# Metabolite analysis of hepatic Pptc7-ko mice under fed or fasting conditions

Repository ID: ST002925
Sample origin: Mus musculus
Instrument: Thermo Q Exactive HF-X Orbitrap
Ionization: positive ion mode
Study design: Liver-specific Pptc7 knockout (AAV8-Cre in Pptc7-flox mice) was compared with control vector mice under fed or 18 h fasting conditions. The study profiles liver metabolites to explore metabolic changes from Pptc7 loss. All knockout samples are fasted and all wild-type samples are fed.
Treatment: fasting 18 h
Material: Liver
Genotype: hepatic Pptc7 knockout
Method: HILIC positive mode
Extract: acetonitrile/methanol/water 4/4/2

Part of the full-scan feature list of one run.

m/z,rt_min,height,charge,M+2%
392.1919,1.58,5.8e5,1,-
113.0712,1.58,5.1e5,-,-
166.0974,1.58,4.5e5,-,-
362.8991,1.58,3.5e5,-,-
164.9672,1.58,3.2e5,-,-
680.4797,1.59,2.0e6,1,-
708.5111,1.59,1.6e6,1,11
694.4955,1.59,9.6e5,1,11
208.9182,1.59,8.1e5,-,-
277.9217,1.59,5.7e5,-,-
293.8955,1.59,5.1e5,-,-
346.2736,1.59,4.3e5,1,-
233.9707,1.59,3.1e5,-,-
607.3904,1.59,3.1e5,-,-
378.8731,1.59,2.9e5,-,-
309.8695,1.59,2.8e5,-,-
255.9858,1.59,2.5e5,-,-
148.9933,1.60,2.7e6,-,-
123.9409,1.60,1.9e6,-,-
144.9821,1.60,1.8e6,-,-
192.9443,1.60,9.2e5,-,-
146.9803,1.60,8.2e5,-,-
522.2858,1.61,1.2e6,-,-
500.3039,1.61,7.3e5,1,-
544.2676,1.61,6.5e5,-,-
276.1803,1.61,6.0e5,-,-
460.2689,1.61,5.5e5,-,-
248.1854,1.61,4.0e5,-,-
222.1524,1.61,2.7e5,-,-
160.0967,1.61,2.6e5,-,-
261.1994,1.63,5.2e5,-,-
190.0197,1.63,2.5e5,-,-
140.0818,1.64,2.7e5,-,-
270.1672,1.65,6.6e5,-,-
344.3155,1.65,4.2e5,-,-
558.2468,1.65,3.1e5,-,-
531.3095,1.66,8.4e5,-,-
485.3581,1.67,1.3e6,1,8
243.1827,1.68,2.2e6,2,-
144.1018,1.70,2.8e5,-,-
536.2650,1.71,7.5e5,1,-
532.3128,1.71,2.7e5,-,-
603.2924,1.73,3.0e5,1,-
434.7797,1.73,2.8e5,2,-
262.2375,1.73,2.5e5,-,-
643.2850,1.73,2.4e5,-,-
130.0863,1.74,2.0e6,1,-
245.2222,1.74,1.3e6,1,-
148.0967,1.76,2.4e6,1,-
202.9691,1.76,3.1e5,-,-
384.7716,1.77,1.4e6,2,-
256.8502,1.77,7.9e5,3,-
188.0739,1.77,5.1e5,-,-
202.9418,1.79,2.8e5,-,-
120.0657,1.80,2.0e6,1,-
205.0504,1.83,1.2e6,-,-
183.0685,1.83,1.1e6,-,-
104.9927,1.85,2.4e6,-,-
79.9903,1.85,1.9e6,-,-
90.0555,1.87,1.1e6,-,-
74.0970,1.87,9.6e5,-,-
142.1226,1.87,6.6e5,-,-
835.6034,1.91,3.2e5,-,-
480.2776,1.92,2.4e6,1,-
498.2882,1.92,1.1e6,1,-
533.3255,1.92,1.0e6,-,-
560.2627,1.92,7.8e5,-,-
548.2851,1.92,7.3e5,1,-
462.2667,1.92,6.0e5,-,-
444.3834,1.92,4.1e5,1,-
104.9927,1.93,2.4e6,-,-
74.0607,1.93,6.8e5,-,-
90.0919,1.93,6.0e5,-,-
514.2832,1.93,5.5e5,-,-
509.3334,1.93,3.3e5,-,-
538.2809,1.94,1.8e6,1,-
796.5270,1.94,1.5e6,1,-
516.2990,1.94,5.3e5,1,-
554.2550,1.95,2.8e5,-,-
479.1555,1.96,4.6e5,-,-
534.3285,1.96,3.1e5,-,-
436.2668,1.96,2.9e5,-,-
576.2366,1.96,2.5e5,-,-
173.0669,1.97,6.5e5,-,-
193.1627,1.97,6.4e5,-,-
102.0554,1.97,5.6e5,-,-
362.3262,1.97,4.2e5,-,-
256.0222,1.97,3.1e5,-,-
174.1488,1.97,2.8e5,-,-
137.0588,1.98,1.1e6,-,-
169.0971,1.98,5.7e5,-,-
268.3884,1.98,5.0e5,-,-
267.8159,1.98,3.4e5,-,-
135.9577,1.98,2.6e5,-,-
250.0146,1.98,2.4e5,-,-
87.0558,1.98,2.4e5,-,-
234.0405,1.99,1.5e6,1,-
152.0376,1.99,4.8e5,-,-
230.1398,1.99,4.0e5,-,-
136.1647,1.99,3.3e5,-,-
908.5979,1.99,3.2e5,1,-
809.5232,1.99,3.1e5,1,-
101.0713,1.99,2.5e5,-,-
550.2659,2.00,1.6e6,-,-
344.3156,2.00,3.6e5,-,-
130.0499,2.00,2.8e5,-,-
179.1178,2.00,2.4e5,-,-
177.0882,2.01,6.0e5,-,-
833.5876,2.02,4.1e5,-,-
129.0660,2.03,5.5e5,-,-
551.2691,2.03,5.0e5,-,-
272.2946,2.03,4.1e5,-,-
79.9903,2.04,1.7e6,-,-
430.3677,2.04,1.0e6,1,-
232.1364,2.04,6.3e5,-,-
206.0659,2.04,2.5e5,-,-
71.0610,2.05,1.1e6,-,-
210.0872,2.05,4.7e5,-,-
104.9927,2.06,2.0e6,-,-
190.0534,2.06,3.0e5,-,-
128.1070,2.07,7.7e5,-,-
125.0904,2.07,2.7e5,-,-
176.0739,2.07,2.5e5,-,-
138.1276,2.09,1.2e6,-,-
127.0867,2.09,3.0e5,-,-
79.9903,2.10,1.8e6,-,-
356.3520,2.10,1.0e6,1,-
233.0995,2.11,1.6e6,1,-
485.3583,2.11,1.2e6,1,-
102.0665,2.11,1.1e6,-,-
414.1741,2.11,4.2e5,-,-
358.3679,2.12,5.8e5,1,-
270.1228,2.12,5.8e5,1,-
237.1598,2.12,3.7e5,-,-
293.1907,2.15,4.4e5,2,-
585.3746,2.15,2.8e5,1,-
79.9903,2.16,1.3e6,-,-
218.1210,2.16,2.7e5,-,-
213.1597,2.16,2.6e5,-,-
212.0951,2.17,1.0e6,1,-
115.0868,2.17,3.6e5,-,-
191.1542,2.19,2.4e5,-,-
139.0502,2.20,8.7e5,-,-
121.0398,2.20,4.5e5,-,-
682.3080,2.23,3.1e6,-,-
330.3363,2.23,2.6e6,1,-
104.1074,2.23,1.4e6,-,-
86.0970,2.23,1.1e6,-,-
111.0556,2.23,1.0e6,-,-
832.5840,2.23,9.3e5,-,-
834.5993,2.23,6.5e5,-,-
338.3415,2.23,6.0e5,1,-
776.5122,2.23,5.7e5,-,-
723.4841,2.23,5.6e5,1,18
489.3179,2.23,5.0e5,-,-
270.2424,2.23,4.4e5,-,-
303.1733,2.23,3.5e5,-,-
369.1609,2.23,2.9e5,-,-
643.3556,2.23,2.5e5,1,-
444.3832,2.24,3.2e5,-,-
298.1623,2.25,1.1e6,1,-
276.1802,2.25,4.3e5,-,-
317.3240,2.27,1.2e6,-,-
111.5371,2.28,2.8e5,-,-
79.9903,2.31,1.6e6,-,-
86.0970,2.31,1.2e6,-,-
250.1776,2.31,2.5e5,-,-
332.3157,2.32,1.4e6,1,-
136.0485,2.32,2.4e5,-,-
111.5194,2.33,5.6e5,-,-
121.0722,2.33,3.9e5,-,-
443.3342,2.33,2.6e5,-,-
86.0970,2.34,1.1e6,-,-
494.5659,2.36,3.2e5,-,-
74.0970,2.38,8.1e5,-,-
498.2882,2.39,7.1e5,-,-
399.3082,2.39,2.7e5,-,-
554.2551,2.39,2.6e5,-,-
684.3142,2.39,2.6e5,-,-
437.1932,2.40,2.3e6,1,-
161.0920,2.40,2.0e6,-,-
244.2633,2.40,1.4e6,-,-
933.5590,2.40,3.4e5,-,-
576.2370,2.40,2.9e5,1,-
413.3235,2.40,2.5e5,-,-
805.3774,2.41,1.3e6,1,22
268.3880,2.41,1.0e6,-,-
272.1852,2.41,3.6e5,-,-
291.2723,2.41,3.2e5,-,-
783.3950,2.41,2.8e5,-,-
560.2627,2.42,1.2e6,-,-
213.1213,2.42,1.2e6,-,-
144.0655,2.42,9.4e5,-,-
803.3616,2.42,4.4e5,-,-
139.0423,2.45,1.6e6,-,-
130.1591,2.45,1.3e6,-,-
122.0714,2.45,3.7e5,-,-
245.2665,2.45,2.7e5,-,-
99.0557,2.46,9.1e5,-,-
104.9927,2.47,2.6e6,-,-
